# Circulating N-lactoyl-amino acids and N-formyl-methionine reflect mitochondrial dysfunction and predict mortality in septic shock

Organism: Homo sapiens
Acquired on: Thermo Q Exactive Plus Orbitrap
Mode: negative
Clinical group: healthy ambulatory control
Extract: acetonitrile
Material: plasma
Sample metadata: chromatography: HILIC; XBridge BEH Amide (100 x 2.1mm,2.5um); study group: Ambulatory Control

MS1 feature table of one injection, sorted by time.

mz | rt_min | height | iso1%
183.097 | 4.38 | 6.3e4 | -
216.056 | 4.38 | 6.0e4 | -
184.073 | 4.38 | 4.5e4 | -
322.077 | 4.38 | 4.5e4 | -
418.845 | 4.38 | 4.1e4 | -
157.062 | 4.38 | 3.6e4 | -
158.939 | 4.38 | 3.5e4 | -
613.360 | 4.38 | 3.4e4 | -
281.099 | 4.38 | 3.4e4 | -
282.941 | 4.38 | 3.3e4 | -
116.972 | 4.40 | 2.9e5 | -
176.994 | 4.40 | 1.1e5 | -
247.063 | 4.40 | 9.3e4 | -
322.978 | 4.40 | 6.6e4 | -
289.070 | 4.40 | 6.5e4 | -
272.883 | 4.40 | 5.0e4 | -
118.041 | 4.40 | 4.7e4 | -
178.991 | 4.40 | 4.2e4 | -
140.035 | 4.40 | 3.7e4 | -
262.956 | 4.40 | 2.6e4 | -
142.051 | 4.42 | 4.9e5 | -
138.023 | 4.42 | 3.4e5 | -
216.088 | 4.42 | 3.0e5 | -
219.078 | 4.42 | 1.8e5 | -
442.047 | 4.42 | 1.2e5 | -
415.198 | 4.42 | 1.0e5 | -
144.030 | 4.42 | 1.0e5 | -
195.906 | 4.42 | 8.3e4 | -
195.982 | 4.42 | 8.2e4 | -
444.044 | 4.42 | 8.1e4 | -
134.897 | 4.42 | 5.0e4 | -
223.009 | 4.42 | 4.9e4 | -
225.113 | 4.42 | 4.3e4 | -
188.057 | 4.42 | 2.8e4 | -
212.091 | 4.44 | 3.9e5 | -
131.084 | 4.44 | 2.6e5 | -
170.080 | 4.44 | 1.3e5 | -
188.046 | 4.44 | 1.2e5 | -
172.062 | 4.44 | 9.8e4 | -
330.919 | 4.44 | 9.6e4 | -
233.026 | 4.44 | 7.7e4 | -
132.921 | 4.44 | 5.3e4 | -
316.890 | 4.44 | 5.0e4 | -
312.909 | 4.44 | 4.8e4 | -
228.065 | 4.44 | 4.1e4 | -
309.086 | 4.44 | 3.5e4 | -
398.105 | 4.44 | 2.6e4 | -
146.082 | 4.46 | 3.9e5 | -
220.029 | 4.46 | 1.2e5 | -
345.228 | 4.46 | 7.5e4 | -
116.018 | 4.46 | 4.6e4 | -
174.041 | 4.46 | 4.5e4 | -
243.018 | 4.46 | 3.6e4 | -
314.893 | 4.46 | 3.2e4 | -
338.937 | 4.46 | 2.6e4 | -
130.039 | 4.48 | 1.4e5 | -
152.996 | 4.48 | 1.3e5 | -
92.026 | 4.48 | 7.9e4 | -
227.129 | 4.48 | 4.6e4 | -
296.927 | 4.48 | 3.0e4 | -
114.934 | 4.48 | 2.8e4 | -
258.931 | 4.48 | 2.5e4 | -
133.051 | 4.50 | 3.1e5 | -
218.020 | 4.50 | 1.7e5 | -
220.083 | 4.50 | 4.1e4 | -
320.971 | 4.50 | 3.1e4 | -
144.067 | 4.52 | 5.0e5 | -
260.024 | 4.52 | 4.6e5 | 10
137.036 | 4.52 | 4.0e5 | -
283.079 | 4.52 | 2.3e5 | 9
282.006 | 4.52 | 1.9e5 | -
189.067 | 4.52 | 1.2e5 | -
93.046 | 4.52 | 1.1e5 | -
211.083 | 4.52 | 7.1e4 | -
339.964 | 4.52 | 6.2e4 | -
264.086 | 4.52 | 5.8e4 | -
117.929 | 4.52 | 5.4e4 | -
233.057 | 4.52 | 4.7e4 | -
142.910 | 4.52 | 3.5e4 | -
297.979 | 4.52 | 2.7e4 | -
173.994 | 4.54 | 4.9e5 | -
130.051 | 4.54 | 4.5e5 | -
190.052 | 4.54 | 3.1e5 | 9
115.015 | 4.54 | 2.6e5 | -
193.062 | 4.54 | 2.6e5 | -
175.991 | 4.54 | 1.7e5 | -
215.104 | 4.54 | 1.5e5 | -
181.037 | 4.54 | 1.5e5 | -
138.017 | 4.54 | 1.5e5 | -
286.912 | 4.54 | 1.4e5 | -
157.037 | 4.54 | 1.2e5 | -
198.038 | 4.54 | 1.1e5 | -
100.946 | 4.54 | 1.0e5 | -
252.089 | 4.54 | 8.3e4 | -
195.976 | 4.54 | 6.1e4 | -
232.925 | 4.54 | 6.0e4 | -
304.044 | 4.54 | 5.7e4 | -
252.979 | 4.54 | 5.1e4 | -
114.031 | 4.54 | 4.8e4 | -
176.057 | 4.54 | 3.9e4 | -
117.032 | 4.54 | 3.8e4 | -
196.994 | 4.54 | 3.5e4 | -
278.093 | 4.54 | 2.8e4 | -
206.002 | 4.56 | 3.4e5 | -
146.966 | 4.56 | 2.7e5 | -
199.059 | 4.56 | 2.1e5 | -
145.014 | 4.56 | 1.7e5 | -
156.053 | 4.56 | 1.5e5 | -
207.999 | 4.56 | 1.2e5 | -
279.089 | 4.56 | 1.2e5 | -
201.013 | 4.56 | 8.6e4 | -
201.989 | 4.56 | 8.5e4 | -
287.069 | 4.56 | 8.5e4 | -
159.011 | 4.56 | 7.0e4 | -
220.021 | 4.56 | 6.7e4 | -
120.997 | 4.56 | 6.4e4 | -
173.026 | 4.56 | 6.3e4 | -
176.036 | 4.56 | 4.4e4 | -
239.093 | 4.56 | 3.8e4 | -
256.934 | 4.56 | 2.8e4 | -
116.973 | 4.58 | 3.9e5 | -
102.020 | 4.58 | 3.3e5 | -
118.970 | 4.58 | 1.4e5 | -
222.099 | 4.58 | 1.3e5 | -
230.047 | 4.58 | 1.3e5 | -
188.036 | 4.58 | 1.1e5 | -
233.021 | 4.58 | 1.0e5 | -
422.065 | 4.58 | 8.7e4 | -
208.966 | 4.58 | 7.9e4 | -
319.077 | 4.58 | 6.4e4 | -
322.009 | 4.58 | 4.8e4 | -
365.120 | 4.58 | 4.3e4 | -
424.062 | 4.58 | 2.9e4 | -
82.030 | 4.60 | 1.4e5 | -
100.041 | 4.60 | 1.1e5 | -
259.013 | 4.60 | 8.4e4 | -
156.965 | 4.60 | 7.0e4 | -
372.097 | 4.60 | 5.0e4 | -
300.113 | 4.60 | 4.7e4 | -
198.976 | 4.60 | 4.5e4 | -
303.669 | 4.60 | 4.3e4 | -
280.979 | 4.60 | 3.9e4 | -
302.661 | 4.60 | 3.8e4 | -
304.940 | 4.60 | 3.3e4 | -
328.985 | 4.60 | 3.0e4 | -
238.968 | 4.60 | 2.7e4 | -
205.035 | 4.60 | 2.7e4 | -
328.107 | 4.62 | 4.1e5 | -
147.066 | 4.62 | 3.3e5 | -
157.026 | 4.62 | 3.0e5 | -
113.036 | 4.62 | 2.2e5 | -
181.010 | 4.62 | 2.0e5 | -
369.134 | 4.62 | 1.8e5 | -
171.041 | 4.62 | 1.4e5 | -
74.962 | 4.62 | 1.4e5 | -
132.997 | 4.62 | 1.3e5 | -
371.149 | 4.62 | 6.3e4 | -
222.937 | 4.62 | 6.1e4 | -
211.002 | 4.62 | 5.9e4 | -
296.099 | 4.62 | 5.1e4 | -
263.013 | 4.62 | 5.0e4 | -
204.971 | 4.62 | 4.5e4 | -
182.989 | 4.62 | 4.3e4 | -
331.071 | 4.62 | 4.0e4 | -
305.023 | 4.62 | 3.3e4 | -
152.007 | 4.62 | 2.7e4 | -
324.094 | 4.62 | 2.7e4 | -
118.005 | 4.62 | 2.5e4 | -
99.007 | 4.64 | 3.9e5 | -
141.067 | 4.64 | 1.8e5 | -
152.049 | 4.64 | 1.8e5 | -
283.030 | 4.64 | 1.4e5 | -
326.125 | 4.64 | 1.2e5 | -
173.057 | 4.64 | 1.1e5 | -
100.986 | 4.64 | 1.1e5 | -
246.981 | 4.64 | 1.0e5 | -
178.072 | 4.64 | 9.9e4 | -
332.145 | 4.64 | 9.3e4 | -
154.062 | 4.64 | 9.0e4 | -
132.030 | 4.64 | 5.9e4 | -
187.109 | 4.64 | 4.5e4 | -
118.952 | 4.64 | 4.4e4 | -
164.978 | 4.64 | 4.4e4 | -
141.011 | 4.64 | 4.0e4 | -
76.970 | 4.64 | 3.7e4 | -
144.976 | 4.64 | 2.9e4 | -
127.051 | 4.64 | 2.8e4 | -
160.007 | 4.64 | 2.7e4 | -
85.005 | 4.66 | 6.9e5 | -
202.109 | 4.66 | 4.9e5 | 9
102.056 | 4.66 | 2.1e5 | -
198.114 | 4.66 | 1.7e5 | -
175.061 | 4.66 | 6.8e4 | -
145.062 | 4.66 | 6.1e4 | -
154.045 | 4.66 | 5.9e4 | -
159.078 | 4.66 | 4.2e4 | -
227.202 | 4.66 | 4.0e4 | -
173.082 | 4.66 | 3.9e4 | -
225.088 | 4.66 | 3.2e4 | -
142.996 | 4.66 | 3.2e4 | -
